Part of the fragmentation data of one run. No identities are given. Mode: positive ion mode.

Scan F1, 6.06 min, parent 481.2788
113.0587 6
124.0796 6
131.0699 6
133.0853 100
134.0886 8
155.0694 5
155.0985 6
177.1120 34
195.1227 8
221.1394 8
239.1488 10
283.1751 7
327.2012 8
371.2285 5
415.2547 7
459.2807 5
477.7743 8
481.2827 10

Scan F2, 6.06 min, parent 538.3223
102.0665 17
124.0776 16
133.0856 100
134.0265 32
155.0986 18
170.0816 18
177.1115 41
188.0915 24
199.1256 15
215.1066 18
374.1599 56
390.1541 34
392.1696 45
399.2608 52
399.7638 28
424.1415 15
525.1902 66
536.2651 57

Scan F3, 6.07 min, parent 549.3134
133.0848 27
134.0886 4
144.0757 13
147.0802 5
166.0903 8
177.1118 11
188.1030 4
199.1251 4
269.1202 8
437.2353 5
481.2602 7
545.2020 9
545.2833 8
545.6201 10
545.9546 7
546.2010 5
547.2926 100
547.6277 78

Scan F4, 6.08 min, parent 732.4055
133.0853 100
134.0885 5
166.0906 6
175.0958 10
177.1121 40
261.1321 6
287.1505 7
305.1579 10
318.1727 15
331.1738 7
349.1823 11
393.2090 11
437.2362 16
481.2627 13
525.2883 11
569.3139 7
613.3418 7
732.4138 22

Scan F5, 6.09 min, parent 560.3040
102.0666 24
111.0718 5
124.0797 22
131.0692 6
133.0854 100
134.0878 8
146.0936 12
155.0981 25
168.1052 4
177.1116 45
178.1160 4
199.1251 18
221.1381 27
243.1509 13
265.1640 8
285.1474 4
421.2735 4
560.3077 9

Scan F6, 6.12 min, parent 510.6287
99.0431 5
111.0428 5
113.0587 7
131.0697 6
133.0852 100
134.0885 5
155.0981 6
175.0964 6
177.1119 39
195.1231 7
221.1382 11
239.1482 9
283.1749 7
287.1494 5
327.2016 6
371.2277 7
415.2531 7
459.2782 5

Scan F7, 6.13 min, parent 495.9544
133.0855 100
134.0893 8
177.1119 41
185.1289 18
195.1227 9
221.1379 13
239.1487 10
283.1747 9
284.1964 9
327.1995 9
371.2282 9
388.2562 8
459.2802 7
491.8364 47
492.3383 90
492.8403 25
493.3402 11
495.9594 11

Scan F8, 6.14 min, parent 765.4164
111.0428 4
113.0589 5
131.0699 7
133.0854 100
134.0890 8
155.0697 5
175.0961 6
177.1121 44
221.1382 9
239.1483 8
283.1750 5
287.1489 5
327.2014 7
371.2276 7
375.2005 5
404.2517 4
415.2530 5
765.4154 59

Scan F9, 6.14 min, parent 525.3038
99.0430 6
102.0662 6
113.0586 8
131.0698 6
133.0853 100
134.0887 7
155.0696 6
155.0984 6
175.0963 7
177.1120 40
195.1235 6
221.1385 10
239.1483 6
283.1744 7
327.2019 6
371.2279 6
459.2805 6
525.3052 14

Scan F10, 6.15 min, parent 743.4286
131.0694 9
133.0853 100
147.0791 4
175.0971 6
177.1116 36
178.1147 5
195.1212 5
221.1382 19
239.1486 6
243.1206 6
265.1634 7
283.1769 6
327.2016 6
335.7462 22
336.2498 7
375.2026 4
404.2538 7
404.7524 5

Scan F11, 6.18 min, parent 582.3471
102.0659 11
124.0799 13
133.0851 100
134.0883 10
146.0938 7
155.0986 19
175.0975 11
177.1121 42
199.1266 11
221.1386 22
243.1528 8
265.1667 10
303.1004 14
349.1845 7
404.2535 15
406.2664 7
406.7709 6
481.2625 11

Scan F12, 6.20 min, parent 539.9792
113.0588 6
131.0702 7
133.0854 100
134.0890 6
155.0705 5
155.0984 5
175.0967 6
177.1121 43
195.1232 7
221.1382 12
239.1488 9
283.1750 7
287.1492 5
327.2014 6
371.2271 6
415.2533 6
459.2808 6
539.9822 19

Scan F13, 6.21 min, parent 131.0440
95.0478 16
96.0527 4
101.0357 4
102.0450 21
103.0526 100
104.0558 8
105.0437 25
106.0447 5
115.0537 2
128.0597 5
129.0421 3
129.0623 2

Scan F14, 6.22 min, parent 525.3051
102.0668 5
113.0595 7
131.0696 7
133.0851 100
134.0885 4
155.0985 5
175.0968 5
177.1125 38
195.1228 8
221.1375 10
239.1494 7
283.1754 6
327.2010 7
371.2281 9
415.2527 8
459.2798 7
503.3048 4
525.3101 17

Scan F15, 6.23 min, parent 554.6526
95.0481 4
113.0590 5
131.0692 6
133.0852 100
134.0881 7
155.0699 5
155.0982 6
175.0969 6
177.1120 41
219.1233 4
221.1379 11
265.1644 4
283.1743 6
287.1489 5
307.0578 5
327.2018 7
371.2281 6
554.6586 14

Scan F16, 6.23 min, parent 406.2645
100.1110 4
102.0660 4
114.0894 5
128.1073 5
133.0851 10
142.0854 7
157.0630 3
159.0916 4
177.1118 4
188.0707 6
199.1811 4
313.2293 27
313.7316 7
340.2579 5
376.7441 3
384.7483 4
397.7539 6
406.2689 100

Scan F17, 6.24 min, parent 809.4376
95.0469 6
131.0687 11
133.0852 100
134.0889 8
155.0699 9
175.0964 10
177.1121 52
219.1220 7
221.1388 13
239.1508 5
265.1655 7
287.1507 5
309.1919 5
327.2024 8
371.2293 7
375.2018 6
415.2499 7
809.4406 62

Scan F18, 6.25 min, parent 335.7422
104.0526 16
112.0849 13
117.0694 43
119.0848 16
121.0385 21
129.1014 24
130.0793 16
135.0250 17
139.0500 100
143.0856 48
147.0807 23
147.1122 32
157.0646 16
171.1486 30
185.1645 21
199.1439 11
213.1605 26
260.1974 22

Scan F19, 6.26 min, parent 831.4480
131.0690 10
133.0852 100
134.0878 8
175.0965 8
177.1121 51
219.1233 5
221.1376 11
239.1498 6
265.1642 5
283.1741 7
327.2016 5
371.2270 6
415.2529 5
820.4651 5
826.5319 4
828.9727 7
829.4687 5
831.4539 97

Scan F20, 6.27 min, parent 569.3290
113.0587 6
131.0702 7
133.0852 100
134.0895 6
155.0695 4
155.0985 4
175.0970 6
177.1121 44
195.1224 5
221.1380 12
239.1486 6
283.1757 6
326.2436 13
327.2007 5
371.2291 5
415.2520 4
426.2482 5
569.3258 11

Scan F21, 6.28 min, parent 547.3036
133.0847 78
134.0887 13
166.0900 14
177.1117 41
227.1760 13
271.0971 18
286.1418 100
287.1456 15
310.2118 11
349.1818 11
426.2452 13
427.2914 11
481.2663 16
544.3707 53
545.2895 13
545.3730 25
545.6349 15
547.2998 31

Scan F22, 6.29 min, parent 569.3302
113.0583 6
131.0696 6
133.0853 100
134.0890 6
175.0961 6
177.1120 46
195.1225 5
221.1385 12
239.1493 6
265.1646 6
283.1759 8
326.2442 6
327.2019 6
371.2270 6
415.2535 5
459.2807 5
503.3058 5
569.3334 19

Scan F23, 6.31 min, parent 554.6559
131.0698 5
133.0851 100
134.0886 11
155.0696 4
175.0958 6
177.1122 39
195.1224 6
221.1384 17
239.1483 7
265.1642 7
283.1726 7
327.1997 6
371.2263 7
415.2517 5
459.2811 6
503.3055 6
547.3276 4
554.6582 10

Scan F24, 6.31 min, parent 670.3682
102.0667 17
117.0903 5
124.0801 20
131.0694 6
133.0849 100
134.0889 7
144.0759 6
146.0925 13
155.0981 30
175.0962 5
177.1122 50
178.1153 5
199.1252 16
221.1392 29
243.1514 15
265.1648 11
667.8948 6
670.3732 78

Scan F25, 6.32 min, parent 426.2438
122.0259 25
134.0265 20
157.0636 28
188.0700 19
215.1065 23
232.1332 39
250.1432 61
292.1578 19
305.7150 19
398.2533 59
398.7548 47
404.2520 43
404.7531 32
407.1834 27
422.2543 55
422.7561 67
423.2587 16
426.2473 100

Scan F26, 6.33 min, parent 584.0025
113.0589 5
131.0697 7
133.0853 100
134.0883 7
155.0973 5
175.0963 8
177.1120 40
178.1148 5
199.1246 4
221.1386 12
239.1491 6
265.1642 6
283.1750 7
303.0984 7
327.2023 6
371.2272 7
503.3047 4
584.0071 11

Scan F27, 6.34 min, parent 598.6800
102.0660 4
113.0589 6
131.0695 6
133.0854 100
134.0885 6
155.0986 6
175.0969 5
177.1124 43
195.1231 5
221.1386 13
239.1490 6
265.1662 4
283.1754 8
327.2007 5
371.2270 5
415.2505 5
503.3044 5
598.6776 12

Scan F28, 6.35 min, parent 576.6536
102.0652 9
117.0898 6
131.0691 6
133.0860 100
134.0889 10
144.0755 7
147.0791 6
166.0905 13
177.1118 44
221.1389 13
239.1483 10
283.1740 13
332.6559 8
371.2282 6
393.2081 6
437.2402 8
569.3118 10
576.6485 22

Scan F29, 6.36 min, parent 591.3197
131.0693 11
133.0848 100
144.0766 14
147.0797 14
155.0983 11
166.0898 11
175.0961 11
177.1125 45
188.1026 9
221.1388 12
303.0999 11
311.1256 9
401.1213 11
481.2607 8
525.2882 10
569.3196 9
589.6512 9
591.3209 37

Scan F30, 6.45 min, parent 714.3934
124.0802 21
131.0694 7
133.0849 100
147.0788 16
155.0984 19
161.1157 6
175.0940 7
177.1130 59
199.1249 15
221.1386 25
243.1518 8
261.1333 7
265.1615 7
271.1326 11
437.8719 8
472.2042 8
712.3884 6
714.3984 34

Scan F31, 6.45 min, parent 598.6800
117.0899 14
124.0795 13
131.0714 13
133.0844 100
134.0886 13
146.0263 11
147.0798 12
160.0431 18
166.0900 20
177.1118 55
221.1361 14
239.1511 10
271.1376 14
311.1245 28
312.1260 13
459.2776 11
519.1479 12
519.1938 12

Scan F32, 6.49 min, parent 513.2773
102.0667 34
124.0798 37
133.0854 100
144.0765 53
146.0930 21
155.0983 24
166.0897 48
177.1121 63
188.1027 34
199.1248 17
210.1166 20
221.1385 31
232.1291 18
243.1485 8
254.1432 11
265.1644 13
511.2759 11
513.2818 100

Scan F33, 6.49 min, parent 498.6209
102.0665 23
124.0798 32
133.0852 100
144.0766 26
146.0934 18
155.0985 33
157.0643 16
166.0908 18
168.1059 8
177.1123 40
188.1024 23
199.1250 21
210.1161 20
221.1382 23
232.1297 17
254.1432 12
265.1644 11
421.0880 12

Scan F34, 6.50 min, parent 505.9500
102.0663 32
111.0722 5
117.0902 4
124.0798 42
131.0696 5
133.0852 100
134.0884 4
146.0929 22
155.0984 45
166.0902 5
168.1071 9
177.1121 75
178.1158 4
199.1253 32
221.1382 36
243.1509 18
265.1644 11
309.1902 4

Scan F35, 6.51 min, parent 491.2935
102.0666 55
124.0798 50
133.0853 100
146.0933 24
155.0986 46
168.1076 23
177.1122 96
199.1248 31
211.1439 12
221.0918 12
221.1371 47
243.1513 18
265.1633 22
459.1913 29
460.1940 35
487.1839 26
488.1899 27
489.1877 32

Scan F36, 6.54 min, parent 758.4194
102.0655 15
131.0690 24
133.0857 100
146.0917 23
147.0774 10
155.0984 16
163.0584 20
177.1113 68
199.1250 11
221.1369 24
243.1475 11
265.1638 18
295.1474 59
295.1846 44
449.1938 45
467.2048 15
489.1822 35
758.4242 35

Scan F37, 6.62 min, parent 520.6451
102.0668 34
103.0378 18
117.0887 11
124.0801 28
133.0851 100
146.0920 13
155.0975 28
168.1069 17
177.1128 99
199.1253 28
221.1371 30
243.1512 13
265.1628 16
441.3021 12
473.1504 16
474.2200 12
503.1105 13
518.0912 16

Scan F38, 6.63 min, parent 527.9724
102.0678 22
103.0366 22
124.0801 23
133.0849 81
144.0759 18
146.0928 34
147.0774 29
155.0980 24
177.1114 71
188.1024 18
189.0977 17
199.1237 16
210.1181 18
221.1370 23
251.0495 25
259.0722 27
508.2055 100
509.2105 25

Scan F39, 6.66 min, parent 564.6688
102.0665 31
124.0798 34
133.0853 100
134.0882 5
146.0932 20
155.0985 37
166.0897 5
168.1068 9
175.0961 4
177.1121 70
190.1193 5
199.1252 25
221.1380 34
232.1299 4
243.1514 20
265.1644 16
287.1783 4
309.1907 5

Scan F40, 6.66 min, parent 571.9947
102.0662 26
124.0795 25
133.0851 100
144.0762 35
146.0929 19
155.0977 22
166.0898 47
168.1057 11
177.1122 56
188.1028 37
199.1248 19
210.1162 25
221.1382 34
232.1292 24
243.1497 14
254.1417 15
265.1646 13
276.1570 7

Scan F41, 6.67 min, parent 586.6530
102.0662 18
124.0800 17
133.0856 71
144.0762 33
146.0933 14
155.0985 15
166.0901 40
177.1122 44
188.1030 33
199.1253 13
210.1164 19
221.1379 20
232.1293 20
243.1501 9
254.1427 13
276.1563 11
585.0035 13
586.6588 100

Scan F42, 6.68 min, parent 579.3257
102.0664 32
117.0902 5
124.0798 35
131.0699 6
133.0854 100
144.0767 7
146.0936 24
155.0984 37
166.0901 9
168.1072 10
177.1120 69
188.1029 5
199.1253 25
221.1384 37
243.1513 20
265.1644 14
303.0994 6
309.1913 6

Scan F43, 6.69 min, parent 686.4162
101.0701 25
102.0671 16
120.0797 22
133.0858 67
147.1119 20
177.1114 33
221.1401 23
233.1648 47
242.1493 19
261.1607 16
275.1722 36
388.2563 77
389.2625 13
547.3383 15
556.3456 22
556.8508 15
683.4167 15
686.4206 100

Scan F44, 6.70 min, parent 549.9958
102.0666 25
124.0809 37
133.0854 100
146.0932 34
147.0805 23
155.0993 35
177.1118 73
188.1004 20
199.1237 43
221.1379 26
243.1500 35
265.1656 18
390.1544 28
408.1667 21
499.1698 19
507.1977 25
534.2083 47
535.2079 21

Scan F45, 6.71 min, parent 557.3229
102.0659 76
123.0606 20
124.0807 24
133.0860 58
146.0928 40
155.0967 19
157.0632 20
166.0915 20
177.1107 100
188.1016 26
189.1036 19
199.1264 24
221.1394 27
243.1510 23
265.1668 19
282.1089 33
310.2141 23
553.2191 70

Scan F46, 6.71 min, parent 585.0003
102.0661 18
124.0795 27
133.0854 100
134.0889 8
144.0763 30
146.0928 20
155.0994 18
166.0899 41
177.1120 50
188.1033 29
199.1242 16
210.1155 13
221.1381 23
232.1307 14
243.1512 13
254.1420 13
276.1559 10
303.0991 34

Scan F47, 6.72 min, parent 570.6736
102.0664 38
103.0366 16
124.0798 30
133.0854 100
144.0768 32
146.0927 22
155.0985 45
166.0903 34
167.0860 23
168.1067 29
177.1121 86
199.1263 27
221.1387 32
243.1502 15
287.1249 96
288.1287 32
309.1620 25
553.1870 43

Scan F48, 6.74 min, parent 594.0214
102.0665 26
117.0906 7
124.0800 33
131.0702 7
133.0852 100
134.0887 5
146.0930 22
155.0987 37
166.0904 5
168.1074 10
177.1121 70
190.1189 6
199.1252 32
221.1387 42
243.1515 28
265.1650 18
309.1897 7
326.1570 11

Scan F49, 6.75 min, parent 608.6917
102.0663 30
117.0902 7
124.0798 35
133.0852 100
144.0762 8
146.0932 23
155.0984 40
166.0901 11
168.1072 13
177.1120 76
188.1037 8
199.1248 32
210.1161 6
221.1383 45
232.1292 8
243.1517 20
265.1641 16
309.1905 7

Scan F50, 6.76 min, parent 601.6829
102.0663 22
124.0801 31
133.0850 100
144.0759 40
146.0936 24
155.0988 20
166.0895 33
168.1071 19
170.0803 22
177.1124 77
188.0993 27
199.1255 19
210.1152 30
221.1384 35
232.1283 20
243.1505 17
304.1741 16
601.6740 18

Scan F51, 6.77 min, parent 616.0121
102.0660 16
124.0799 26
133.0856 100
144.0761 51
146.0929 13
155.0982 26
166.0898 51
177.1117 61
188.1027 37
199.1249 19
210.1154 29
221.1380 33
232.1293 28
243.1505 19
254.1421 16
265.1639 12
276.1560 13
616.0113 41

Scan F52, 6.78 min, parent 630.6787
102.0666 21
124.0800 26
133.0851 100
144.0761 40
146.0929 16
155.0985 17
166.0899 45
177.1120 68
188.1028 40
199.1250 23
210.1159 30
221.1381 36
232.1290 20
254.1425 14
265.1649 20
326.1572 19
629.0335 16
630.6857 86

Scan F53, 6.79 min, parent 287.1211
97.0280 100
98.9835 24
105.0690 22
107.0489 32
109.0631 27
115.0528 29
117.0700 67
128.0648 24
129.0706 50
130.0726 22
132.0549 21
157.0659 81
192.0869 22
193.0947 27
211.1425 64
225.0902 58
226.0932 25
240.1145 32

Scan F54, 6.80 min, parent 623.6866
102.0663 32
111.0719 6
117.0902 6
124.0798 31
131.0693 7
133.0852 100
146.0932 27
155.0984 37
166.0900 6
168.1062 12
177.1120 75
190.1203 6
199.1252 37
221.1382 37
243.1519 27
265.1647 19
287.1778 6
309.1904 7

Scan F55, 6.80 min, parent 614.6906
102.0659 23
117.0895 13
123.0594 14
124.0803 33
133.0853 100
144.0764 32
146.0920 24
166.0907 25
168.1058 23
177.1118 75
188.1018 22
199.1251 40
210.1158 30
221.1369 41
232.1290 21
243.1474 12
254.1421 30
265.1646 25

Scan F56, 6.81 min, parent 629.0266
102.0671 23
124.0799 20
133.0851 100
144.0759 28
146.0940 16
155.0978 22
166.0896 32
168.1067 11
177.1121 55
188.1030 22
199.1236 13
210.1164 15
221.1394 29
232.1287 20
243.1507 18
265.1653 14
359.0890 11
626.2344 11

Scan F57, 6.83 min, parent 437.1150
134.0260 4
153.0695 4
154.0770 2
155.0850 96
156.0885 11
165.0701 5
183.0804 100
184.0837 14

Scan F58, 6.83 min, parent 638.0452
102.0664 24
111.0712 6
117.0898 9
124.0800 25
131.0695 8
133.0853 100
146.0933 19
155.0990 35
166.0906 5
168.1070 13
177.1121 68
190.1200 7
199.1253 29
221.1377 37
232.1304 5
243.1516 24
265.1642 18
309.1910 5

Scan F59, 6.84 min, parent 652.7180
102.0665 25
117.0899 9
124.0796 37
131.0694 7
133.0853 100
146.0934 21
155.0983 35
166.0902 8
168.1065 11
177.1119 73
188.1028 8
190.1193 8
199.1251 36
210.1163 6
221.1378 41
243.1515 25
265.1648 18
309.1906 8

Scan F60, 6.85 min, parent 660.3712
102.0666 15
124.0798 16
133.0853 100
144.0761 30
146.0930 15
155.0987 21
166.0898 54
177.1121 69
188.1032 34
199.1240 21
210.1164 29
221.1377 27
232.1294 22
243.1514 19
254.1431 16
276.1543 13
658.7183 15
660.3700 43

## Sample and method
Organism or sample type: Photorhabdus or Xenorhabdus
MS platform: impact
Preparation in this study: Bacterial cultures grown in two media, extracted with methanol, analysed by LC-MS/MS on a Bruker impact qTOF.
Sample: extract: methanol; material: bacterial culture extract; method: Bruker impact qTOF LC-MS/MS
Study: PhotoXeno Thai screen
MassIVE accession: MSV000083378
